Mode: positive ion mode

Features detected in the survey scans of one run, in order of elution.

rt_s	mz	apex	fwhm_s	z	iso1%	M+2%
43	146.165	1.9e6	5	1	6	-
44	110.009	2.5e6	4	1	2	14
44	125.986	1.4e6	3	1	2	-
44	167.013	9.6e5	4	1	2	-
45	151.035	7.5e6	6	1	4	15
45	123.040	3.2e6	6	1	2	13
45	242.000	2.9e6	4	1	27	29
45	265.016	2.3e6	4	1	27	27
45	128.019	2.2e6	6	1	10	14
45	146.165	2.2e6	8	1	6	-
45	223.989	1.9e6	4	1	22	27
45	218.984	1.7e6	4	1	23	27
45	200.973	1.1e6	4	1	22	24
45	239.967	1.1e6	4	1	7	8
45	152.036	9.3e5	4	1	4	3
45	216.951	5.8e5	4	1	5	6
45	112.087	4.5e5	3	1	3	-
45	124.041	3.7e5	6	-	-	-
45	257.977	3.3e5	4	1	7	-
45	111.009	3.0e5	4	-	-	-
46	110.009	3.3e6	5	1	1	11
46	123.040	3.1e6	3	1	2	14
46	125.986	1.7e6	5	1	2	-
46	100.024	1.1e6	6	1	10	27
46	391.284	6.8e5	4	-	-	-
47	112.087	8.1e5	7	1	2	-
47	203.223	3.3e5	11	-	-	-
48	189.160	7.0e5	5	1	6	-
48	222.988	4.0e5	5	-	-	-
48	212.843	3.7e5	4	-	-	-
50	122.925	1.3e6	4	-	-	-
50	212.852	8.0e5	5	-	-	-
50	290.847	7.6e5	4	-	-	-
50	206.886	6.2e5	5	-	-	-
51	390.911	9.0e6	5	-	-	-
51	222.988	1.7e6	5	-	-	-
51	306.950	6.2e5	5	-	-	-
51	302.988	3.4e5	5	-	-	-
52	104.107	4.7e6	3	1	10	-
53	147.077	8.8e5	5	-	-	-
